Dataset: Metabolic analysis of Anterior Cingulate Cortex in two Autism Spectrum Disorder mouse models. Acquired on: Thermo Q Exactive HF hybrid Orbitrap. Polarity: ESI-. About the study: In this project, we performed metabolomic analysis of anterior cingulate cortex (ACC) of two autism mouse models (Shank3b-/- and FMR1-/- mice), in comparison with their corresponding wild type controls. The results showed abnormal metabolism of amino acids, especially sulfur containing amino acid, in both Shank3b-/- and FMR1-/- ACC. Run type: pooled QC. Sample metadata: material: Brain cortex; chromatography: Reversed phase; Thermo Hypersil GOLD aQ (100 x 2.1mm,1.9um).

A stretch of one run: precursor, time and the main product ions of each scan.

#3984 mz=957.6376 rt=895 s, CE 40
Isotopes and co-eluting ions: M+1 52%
845.7712 <12>
634.8979 <10>
436.2844 <100>
435.2525 <13>
410.7076 <13>
302.3073 <13>
239.2374 <20>
196.0386 <17>
152.9959 <32>
140.0121 <17>
85.0576 <11>
78.9593 <82>

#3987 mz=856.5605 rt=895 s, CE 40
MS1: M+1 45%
411.9022 <34>
302.2861 <100>
187.2075 <29>
78.9592 <62>

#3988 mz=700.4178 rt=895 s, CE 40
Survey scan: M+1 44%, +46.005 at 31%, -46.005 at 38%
456.1337 <25>
302.2805 <100>
255.2350 <23>
115.9212 <22>
78.9592 <25>
63.0870 <20>
59.0402 <20>
56.0628 <20>
53.9611 <21>

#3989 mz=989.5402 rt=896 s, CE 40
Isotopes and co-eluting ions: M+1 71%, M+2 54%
649.6880 <25>
501.0924 <100>
324.7767 <25>
302.2805 <60>
255.2323 <34>
252.2931 <22>
230.1490 <25>
204.0813 <26>
201.1552 <23>
73.9971 <26>

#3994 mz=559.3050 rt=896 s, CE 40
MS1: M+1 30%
559.3077 <100>
487.9348 <21>
331.2635 <68>
302.2824 <70>
282.2531 <26>
152.9959 <45>
130.8398 <20>
118.1422 <22>
109.8796 <20>
78.9593 <52>

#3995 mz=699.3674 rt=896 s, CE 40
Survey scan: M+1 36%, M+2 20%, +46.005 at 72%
699.3576 <100>
639.3890 <26>
395.1747 <54>
361.8594 <29>
302.3090 <42>
115.9213 <49>
65.0475 <22>

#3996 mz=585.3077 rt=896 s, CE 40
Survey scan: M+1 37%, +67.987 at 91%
585.3035 <100>
405.9535 <21>
302.2842 <95>
269.2503 <51>
255.2335 <80>
222.9826 <22>
152.9964 <51>
78.9593 <43>

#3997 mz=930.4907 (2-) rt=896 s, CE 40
930.4995 <100>
856.5344 <19>
843.4630 <25>
409.2409 <15>
302.2927 <53>
283.2655 <39>
273.8665 <14>
255.2361 <21>
152.9957 <56>
130.9439 <16>

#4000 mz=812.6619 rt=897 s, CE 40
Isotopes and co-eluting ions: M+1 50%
534.4635 <67>
495.6573 <57>
302.2965 <100>
256.2370 <61>
255.2336 <97>
181.1974 <48>
122.8881 <48>
78.9593 <71>

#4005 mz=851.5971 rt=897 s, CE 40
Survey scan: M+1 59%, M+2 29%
851.5891 <39>
823.1238 <30>
650.6107 <29>
607.3704 <100>
375.7873 <27>
340.1731 <30>
302.3060 <80>
302.2634 <44>
100.9439 <23>
80.9642 <25>

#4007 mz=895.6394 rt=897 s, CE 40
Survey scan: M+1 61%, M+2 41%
878.3281 <27>
835.3442 <36>
639.3970 <75>
556.0750 <29>
407.9362 <25>
395.1751 <85>
363.1485 <39>
302.3014 <100>
69.9579 <26>

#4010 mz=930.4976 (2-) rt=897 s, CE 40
930.4916 <100>
843.4661 <32>
549.0248 <22>
302.2748 <52>
293.2612 <19>
283.2646 <40>
246.6045 <18>
242.6648 <17>
227.9856 <18>
210.1658 <25>
152.9960 <52>
130.5345 <18>
129.0969 <20>

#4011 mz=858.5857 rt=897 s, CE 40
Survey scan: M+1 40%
337.2383 <77>
302.2977 <100>
255.2343 <76>
208.7896 <75>

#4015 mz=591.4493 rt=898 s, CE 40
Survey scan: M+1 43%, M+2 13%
255.2339 <100>

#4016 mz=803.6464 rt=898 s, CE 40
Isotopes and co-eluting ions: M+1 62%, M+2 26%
547.4080 <4>
255.2337 <100>

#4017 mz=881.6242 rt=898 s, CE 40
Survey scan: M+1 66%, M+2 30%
625.4986 <5>
625.3829 <78>
581.2155 <4>
381.1605 <100>
365.1284 <10>
363.1492 <33>
302.3031 <7>
255.2337 <7>
223.9011 <3>
210.9570 <7>
79.0906 <3>

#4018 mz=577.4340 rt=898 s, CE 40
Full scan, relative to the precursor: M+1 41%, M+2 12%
255.2654 <4>
255.2339 <100>

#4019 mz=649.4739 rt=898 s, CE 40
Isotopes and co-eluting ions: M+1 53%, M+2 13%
538.4686 <4>
302.2907 <14>
261.3076 <4>
255.2337 <100>
73.9405 <3>

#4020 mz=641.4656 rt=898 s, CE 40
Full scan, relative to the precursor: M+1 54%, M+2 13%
589.6990 <11>
480.5779 <11>
397.1761 <37>
396.1814 <12>
395.1768 <12>
374.2137 <10>
315.0490 <11>
305.2495 <100>
302.3076 <25>
263.8439 <10>
192.0068 <12>

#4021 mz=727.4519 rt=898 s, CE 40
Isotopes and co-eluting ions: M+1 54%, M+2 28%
471.2108 <100>
381.1609 <62>
363.1480 <30>
302.2754 <32>
255.2330 <17>
226.9873 <73>
223.0888 <13>
210.9565 <20>
208.9770 <37>
79.0666 <11>

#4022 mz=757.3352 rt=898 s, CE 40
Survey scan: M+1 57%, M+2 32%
534.8414 <26>
377.4375 <26>
302.2969 <61>
291.2564 <27>
189.1025 <27>
173.0739 <27>
130.9444 <27>
115.9210 <100>
80.9797 <25>

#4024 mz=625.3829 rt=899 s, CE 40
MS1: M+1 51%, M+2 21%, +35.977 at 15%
625.3839 <24>
381.1602 <100>
369.2456 <5>
365.1290 <8>
363.1497 <34>
255.2347 <4>
210.9559 <6>
131.0139 <4>

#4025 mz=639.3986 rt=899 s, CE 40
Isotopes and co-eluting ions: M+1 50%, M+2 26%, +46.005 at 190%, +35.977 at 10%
639.3978 <31>
623.3742 <6>
536.2631 <6>
513.2852 <5>
434.0018 <6>
395.1762 <100>
363.1491 <34>
322.7356 <5>
304.0646 <6>
302.2967 <11>
255.2347 <6>
88.9448 <4>

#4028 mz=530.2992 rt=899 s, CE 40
302.3059 <15>
270.1764 <4>
241.7996 <4>
201.8600 <12>
200.8592 <8>
181.1026 <4>
175.0216 <32>
174.0246 <100>
173.0282 <11>
156.9116 <4>
149.1289 <5>
100.9266 <4>
99.9264 <10>

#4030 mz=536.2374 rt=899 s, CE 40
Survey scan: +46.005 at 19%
536.2310 <40>
518.2244 <100>
504.2077 <43>
476.9137 <29>
302.2973 <88>
257.2394 <72>
256.2373 <71>
255.2328 <36>
207.0947 <25>
131.0138 <32>
130.0177 <49>
108.1196 <26>
104.0896 <25>
87.8977 <26>

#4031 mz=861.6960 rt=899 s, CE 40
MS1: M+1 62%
583.4758 <100>
534.1913 <48>
533.4587 <57>
506.3970 <42>
302.2809 <73>
209.9301 <34>
192.0044 <42>
182.7965 <35>

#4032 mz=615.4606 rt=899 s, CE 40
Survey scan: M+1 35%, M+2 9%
533.4568 <32>
424.8065 <18>
337.2364 <33>
302.3125 <35>
302.2703 <31>
255.2343 <100>
172.9265 <14>

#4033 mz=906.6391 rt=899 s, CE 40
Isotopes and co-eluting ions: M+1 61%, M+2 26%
302.2854 <75>
255.2335 <100>
250.1550 <34>
224.1141 <37>
208.7884 <34>
102.0669 <32>
90.0409 <30>

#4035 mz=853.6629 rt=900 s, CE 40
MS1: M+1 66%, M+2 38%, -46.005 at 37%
756.9717 <18>
305.2492 <100>
302.3124 <35>
302.2727 <28>
163.8699 <18>

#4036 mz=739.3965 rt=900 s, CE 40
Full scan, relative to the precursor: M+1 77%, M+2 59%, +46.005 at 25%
495.1680 <34>
302.2879 <100>
240.8880 <23>
148.1525 <24>

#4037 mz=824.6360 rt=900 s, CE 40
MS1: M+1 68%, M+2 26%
824.6351 <100>
630.4805 <3>
302.3182 <5>
302.2761 <9>
256.2364 <15>
255.2338 <92>
78.9595 <4>

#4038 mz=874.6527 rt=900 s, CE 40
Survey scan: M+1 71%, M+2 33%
874.6487 <100>
553.0766 <21>
359.0537 <16>
357.0252 <16>
302.2957 <50>
255.2331 <56>

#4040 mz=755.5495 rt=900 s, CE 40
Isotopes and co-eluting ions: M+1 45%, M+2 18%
430.3433 <39>
412.9446 <48>
335.9034 <37>
302.3141 <37>
302.2778 <100>
180.0182 <37>
175.1367 <42>
117.0364 <50>
98.0150 <32>
52.9442 <35>

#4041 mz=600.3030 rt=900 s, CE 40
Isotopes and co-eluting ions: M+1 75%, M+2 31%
600.3111 <31>
586.3931 <22>
353.9138 <18>
302.2896 <50>
282.7056 <18>
255.2335 <46>
244.0281 <100>
243.0312 <21>
131.0142 <21>
105.0296 <15>
93.0987 <17>
78.9589 <22>

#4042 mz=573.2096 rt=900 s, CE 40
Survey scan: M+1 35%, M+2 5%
573.2101 <100>
302.2790 <25>
294.7586 <18>
255.2323 <25>
208.9127 <27>
152.9964 <40>
127.0403 <14>
78.9589 <38>
67.9305 <15>
63.0667 <12>

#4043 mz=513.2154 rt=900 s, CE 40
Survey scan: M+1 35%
455.1931 <8>
302.3017 <23>
142.9251 <100>
99.9260 <8>
60.9952 <6>

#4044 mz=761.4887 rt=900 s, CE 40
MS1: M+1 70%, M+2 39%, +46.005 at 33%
423.2220 <98>
184.5113 <64>
143.4759 <72>
142.9252 <100>
125.2429 <68>
80.9657 <75>
65.5642 <70>

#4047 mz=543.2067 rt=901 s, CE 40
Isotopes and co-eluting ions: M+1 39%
322.8212 <12>
302.2951 <31>
268.2655 <10>
164.1955 <10>
142.9253 <100>

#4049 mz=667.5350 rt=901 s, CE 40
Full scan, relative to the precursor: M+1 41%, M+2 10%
667.5365 <27>
560.9547 <4>
302.3013 <7>
256.2382 <5>
255.2336 <100>

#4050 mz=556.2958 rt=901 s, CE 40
556.2950 <100>
548.4277 <7>
499.0894 <7>
302.3068 <8>
302.2769 <10>
255.2335 <11>
240.8959 <8>
199.8506 <7>
142.9252 <7>
59.9391 <6>
59.0699 <6>

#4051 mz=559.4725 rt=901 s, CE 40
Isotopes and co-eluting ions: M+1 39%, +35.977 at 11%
559.4719 <100>
520.3101 <10>
302.2870 <38>
281.2493 <97>
255.2339 <89>
230.0651 <9>
101.8620 <9>

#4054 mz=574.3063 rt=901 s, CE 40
445.9853 <28>
302.2928 <100>
255.2331 <35>
218.0334 <25>
129.0561 <47>
78.9593 <30>

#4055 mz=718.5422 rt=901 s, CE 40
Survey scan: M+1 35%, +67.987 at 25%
718.5423 <94>
302.3020 <100>
283.2662 <71>
264.0220 <46>
255.2351 <62>
152.9966 <46>
149.0229 <35>
134.0980 <42>
78.9593 <62>

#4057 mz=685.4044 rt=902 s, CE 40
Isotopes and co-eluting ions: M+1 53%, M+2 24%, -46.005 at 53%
625.3842 <51>
459.1345 <9>
441.1260 <10>
423.1131 <11>
381.2119 <11>
381.1602 <100>
365.1297 <7>
363.1501 <44>
302.3005 <15>
275.9018 <6>
251.7606 <7>
210.9552 <7>
149.1115 <6>
78.9593 <6>

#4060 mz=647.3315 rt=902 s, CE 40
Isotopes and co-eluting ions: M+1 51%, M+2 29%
647.3308 <100>
579.4400 <13>
302.2917 <35>
179.0163 <11>

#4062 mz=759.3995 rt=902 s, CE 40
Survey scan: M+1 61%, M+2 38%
707.1961 <39>
328.8535 <38>
302.3069 <100>
273.2394 <37>
149.1116 <43>
115.9212 <48>

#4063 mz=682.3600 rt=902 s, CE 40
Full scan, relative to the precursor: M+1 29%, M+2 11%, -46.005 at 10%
437.2670 <99>
387.7757 <32>
302.3019 <75>
302.2687 <29>
152.9961 <100>
91.9327 <29>
78.9594 <56>

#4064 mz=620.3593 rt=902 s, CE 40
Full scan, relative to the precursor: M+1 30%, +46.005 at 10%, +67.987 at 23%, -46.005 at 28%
305.8995 <42>
303.6835 <37>
302.3192 <34>
302.2851 <81>
187.7780 <41>
99.9261 <49>
99.0092 <100>
73.0511 <31>

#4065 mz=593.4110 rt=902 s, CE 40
417.4898 <50>
355.7592 <48>
302.3151 <100>
302.2745 <91>
255.2324 <60>
179.8465 <51>

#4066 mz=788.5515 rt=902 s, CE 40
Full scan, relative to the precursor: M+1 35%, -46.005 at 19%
727.3727 <38>
620.6938 <39>
450.4095 <41>
351.2564 <44>
302.2928 <100>
283.2662 <59>
279.1479 <36>
232.7914 <38>
208.7868 <35>
152.9965 <59>
140.0423 <31>
138.8461 <34>
78.9593 <85>
63.9876 <32>

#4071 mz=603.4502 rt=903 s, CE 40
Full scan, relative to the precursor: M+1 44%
492.8642 <8>
305.0659 <9>
302.3033 <19>
302.2700 <10>
281.2494 <100>

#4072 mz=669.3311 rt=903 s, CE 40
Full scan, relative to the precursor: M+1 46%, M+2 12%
584.4576 <6>
302.2820 <18>
259.2122 <6>
161.0645 <14>
159.0851 <100>
80.9636 <6>
74.9910 <7>

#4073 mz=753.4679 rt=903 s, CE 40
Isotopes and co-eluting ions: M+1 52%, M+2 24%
597.8589 <37>
471.2126 <85>
381.1614 <70>
302.2778 <100>
226.9875 <53>
208.9765 <52>
155.0034 <33>
139.1110 <28>
135.0754 <33>
109.0662 <46>
101.1302 <39>
78.9593 <29>
71.0183 <30>

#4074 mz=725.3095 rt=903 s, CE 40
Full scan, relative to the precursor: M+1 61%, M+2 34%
725.3038 <98>
506.4621 <49>
437.3444 <55>
303.2306 <47>
302.3080 <100>
302.2741 <50>
232.7324 <42>
161.1129 <43>
149.1242 <48>
139.8705 <47>
116.9287 <51>
99.9261 <53>
78.9594 <41>
65.0395 <49>

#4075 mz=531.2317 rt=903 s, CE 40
471.2098 <64>
302.2766 <100>
265.2427 <43>
226.9857 <53>
175.0210 <42>
96.0056 <32>

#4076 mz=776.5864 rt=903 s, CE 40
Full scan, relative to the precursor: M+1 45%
480.3113 <60>
395.7946 <34>
330.1688 <31>
302.3074 <100>
290.3387 <30>
281.2492 <75>
255.2352 <78>
253.8759 <32>
200.8872 <33>
182.8365 <34>
182.0495 <31>
167.1786 <30>
125.1379 <31>
78.9596 <72>

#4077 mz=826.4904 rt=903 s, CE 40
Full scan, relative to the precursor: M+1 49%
316.7810 <32>
302.2896 <100>
255.1777 <35>
196.0358 <32>
181.8837 <38>
96.8934 <30>
78.9595 <45>
70.9304 <31>

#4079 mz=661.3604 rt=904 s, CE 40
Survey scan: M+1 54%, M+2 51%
419.6842 <21>
315.6916 <21>
302.2917 <100>
219.2104 <19>
157.1139 <19>
81.9201 <19>

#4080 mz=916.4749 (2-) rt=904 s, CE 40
942.1027 <8>
916.4768 <100>
437.9837 <7>
302.3072 <18>
302.2716 <11>
290.0886 <20>
283.2632 <9>
175.3398 <7>

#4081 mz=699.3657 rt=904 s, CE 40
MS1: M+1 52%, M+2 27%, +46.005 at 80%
699.3615 <100>
639.0547 <14>
395.1740 <16>
330.6649 <13>
302.2928 <29>
247.0233 <14>
208.8525 <17>

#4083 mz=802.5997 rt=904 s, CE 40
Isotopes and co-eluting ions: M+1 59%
506.3212 <47>
302.3009 <71>
281.2508 <100>
255.2320 <20>
78.9592 <38>

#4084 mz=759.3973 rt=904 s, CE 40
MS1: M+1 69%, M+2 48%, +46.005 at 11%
504.1980 <26>
302.2791 <100>
225.8895 <24>
127.9170 <21>
115.9210 <45>
109.0471 <20>
54.0336 <20>

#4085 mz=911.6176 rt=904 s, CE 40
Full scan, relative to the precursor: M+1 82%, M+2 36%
851.5849 <45>
302.3060 <100>
302.2642 <55>
282.7430 <30>
262.0981 <32>

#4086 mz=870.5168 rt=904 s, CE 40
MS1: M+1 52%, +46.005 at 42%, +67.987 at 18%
530.4716 <22>
340.2804 <26>
302.2998 <100>
161.9301 <24>
136.0495 <23>
101.1378 <27>
78.9595 <34>

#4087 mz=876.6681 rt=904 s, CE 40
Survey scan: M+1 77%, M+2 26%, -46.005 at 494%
554.5966 <74>
351.9118 <54>
302.3049 <100>
190.8208 <53>
85.0189 <47>

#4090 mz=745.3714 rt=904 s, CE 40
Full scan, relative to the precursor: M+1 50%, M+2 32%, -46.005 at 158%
685.3427 <100>
629.3685 <29>
542.5882 <29>
441.1270 <32>
302.2823 <93>
258.7971 <27>
190.1486 <31>

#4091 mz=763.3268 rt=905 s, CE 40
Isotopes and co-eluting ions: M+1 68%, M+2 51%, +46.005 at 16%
501.0912 <39>
302.3127 <44>
302.2738 <40>
274.8824 <100>
208.0710 <17>
152.1917 <22>
129.9036 <18>
114.0431 <18>
79.8843 <17>

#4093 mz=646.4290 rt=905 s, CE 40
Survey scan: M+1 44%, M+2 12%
646.4228 <74>
389.4462 <15>
364.1731 <22>
302.2876 <58>
281.2490 <30>
180.0365 <16>
99.9263 <100>
90.0397 <21>

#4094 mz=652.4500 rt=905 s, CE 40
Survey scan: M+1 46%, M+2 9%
638.4313 <84>
302.3119 <55>
302.2709 <54>
281.2496 <100>

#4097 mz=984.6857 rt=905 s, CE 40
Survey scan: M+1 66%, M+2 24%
809.9615 <28>
680.4415 <48>
567.5491 <32>
302.2898 <100>
281.2491 <46>
248.8251 <28>
129.8976 <32>
115.9208 <54>
80.9625 <27>

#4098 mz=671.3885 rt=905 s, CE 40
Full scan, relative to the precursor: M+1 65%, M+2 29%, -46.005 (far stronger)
625.3863 <34>
381.1602 <73>
363.1484 <32>
316.9846 <27>
302.2816 <100>
280.8188 <28>
249.2144 <23>
94.8752 <24>

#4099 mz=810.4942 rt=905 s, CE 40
810.4910 <52>
505.6674 <34>
302.2945 <100>
275.2455 <38>
147.8555 <36>
78.9592 <53>
65.9453 <34>

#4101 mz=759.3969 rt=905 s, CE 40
586.0759 <26>
539.5051 <22>
326.3960 <21>
302.2883 <100>
279.7001 <21>
132.9901 <22>
120.0526 <19>
115.9214 <51>
58.0272 <19>

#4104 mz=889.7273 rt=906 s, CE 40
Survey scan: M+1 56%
585.4871 <94>
464.3205 <6>
309.6812 <6>
302.3018 <27>
281.2495 <100>
218.9830 <5>
208.9307 <5>
172.9402 <7>
165.9648 <6>
130.9436 <6>
128.0038 <6>
115.9202 <12>

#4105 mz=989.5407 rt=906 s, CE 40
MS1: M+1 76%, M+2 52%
745.3104 <27>
727.3011 <27>
530.3182 <15>
508.5151 <23>
501.0910 <100>
349.3470 <18>
335.9904 <15>
302.2911 <51>
173.1610 <16>
143.8272 <14>

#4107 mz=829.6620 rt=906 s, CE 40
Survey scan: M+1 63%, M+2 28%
281.2493 <100>

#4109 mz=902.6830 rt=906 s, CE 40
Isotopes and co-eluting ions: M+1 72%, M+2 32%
902.6855 <100>
738.8708 <5>
721.0882 <5>
656.9044 <5>
656.7798 <5>
611.6931 <5>
302.2843 <9>
282.2520 <17>
281.2497 <92>
259.9845 <4>
232.9270 <4>
149.1089 <4>
136.8189 <4>
101.1301 <5>

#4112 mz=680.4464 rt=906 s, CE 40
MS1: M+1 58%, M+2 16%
680.4450 <100>
506.8317 <7>
420.4985 <7>
302.3067 <15>
302.2715 <11>
282.2529 <13>
281.2495 <79>
249.9004 <8>
78.9589 <7>
66.9911 <7>
59.0141 <13>

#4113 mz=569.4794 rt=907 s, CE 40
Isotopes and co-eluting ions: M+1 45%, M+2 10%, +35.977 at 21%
482.2363 <11>
390.4351 <11>
380.1835 <10>
350.7778 <11>
302.3034 <21>
282.2536 <10>
281.2497 <100>
164.8005 <10>
152.9962 <41>
125.0164 <10>
103.1099 <10>
78.9590 <17>

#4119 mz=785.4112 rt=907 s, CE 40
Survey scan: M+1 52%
785.4136 <60>
302.2762 <100>
283.2645 <44>
202.0278 <36>
186.2164 <38>
111.8728 <36>
109.0663 <57>
80.9635 <42>
78.9592 <68>

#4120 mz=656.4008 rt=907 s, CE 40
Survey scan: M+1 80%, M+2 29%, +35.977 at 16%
656.4005 <91>
440.8789 <27>
302.3028 <100>
302.2616 <47>
289.1542 <26>

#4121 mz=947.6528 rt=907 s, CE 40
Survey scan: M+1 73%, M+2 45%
683.4128 <41>
422.9146 <33>
302.3018 <100>
281.2488 <45>
213.9127 <29>
210.0495 <28>
127.1648 <32>
101.1355 <31>
97.8794 <26>
78.9591 <58>

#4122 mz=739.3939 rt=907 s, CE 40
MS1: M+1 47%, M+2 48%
374.1687 <23>
323.7854 <28>
308.9161 <27>
302.2892 <100>
273.7940 <24>
207.8860 <27>
66.9902 <24>

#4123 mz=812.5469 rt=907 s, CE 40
667.6682 <47>
488.8988 <56>
302.3139 <48>
302.2806 <100>
228.1502 <56>
214.0253 <46>
208.7790 <52>
119.9218 <41>
105.1141 <42>
103.9942 <50>
78.9592 <82>

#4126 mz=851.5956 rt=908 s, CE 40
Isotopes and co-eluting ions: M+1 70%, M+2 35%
851.5860 <82>
826.0817 <23>
703.1790 <23>
607.3683 <100>
580.5806 <21>
484.4526 <25>
318.7444 <20>
302.3050 <45>
270.7306 <20>
148.0165 <20>
143.0138 <19>
132.9868 <22>

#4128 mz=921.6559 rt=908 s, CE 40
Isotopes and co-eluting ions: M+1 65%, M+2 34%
811.2411 <15>
801.1155 <15>
749.8063 <16>
639.3983 <94>
583.2087 <18>
395.1732 <100>
363.1488 <29>
302.3022 <42>
261.2623 <15>
78.9588 <15>

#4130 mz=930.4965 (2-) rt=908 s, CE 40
1775.5911 <18>
930.4852 <100>
856.5290 <20>
843.4673 <40>
790.1570 <13>
734.5804 <14>
381.1627 <17>
302.2850 <67>
283.2658 <54>
255.2339 <16>
178.0334 <14>
152.9970 <54>

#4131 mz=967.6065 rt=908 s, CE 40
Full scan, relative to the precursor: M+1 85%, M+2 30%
694.3176 <23>
685.3517 <100>
437.7906 <20>
405.0027 <22>
302.2861 <48>
187.1764 <21>
152.1235 <18>

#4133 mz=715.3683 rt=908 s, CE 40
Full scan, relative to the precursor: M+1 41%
683.3398 <47>
553.0361 <37>
513.1851 <37>
386.8346 <39>
362.9920 <36>
362.9344 <34>
342.7551 <35>
302.3108 <60>
302.2709 <65>
193.9247 <40>
134.1087 <35>
101.0248 <100>
80.9648 <39>
78.9596 <79>

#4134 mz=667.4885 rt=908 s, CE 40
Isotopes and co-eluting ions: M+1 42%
604.6584 <32>
581.6166 <33>
567.0806 <30>
340.0222 <31>
331.2640 <49>
302.2975 <100>
286.1979 <40>
281.2494 <92>
269.7264 <33>

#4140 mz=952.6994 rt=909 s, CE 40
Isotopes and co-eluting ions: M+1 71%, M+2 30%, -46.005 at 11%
952.6945 <100>
653.8109 <37>
506.6081 <27>
320.8381 <31>
302.3111 <49>
302.2775 <44>
281.2484 <66>
78.9591 <35>
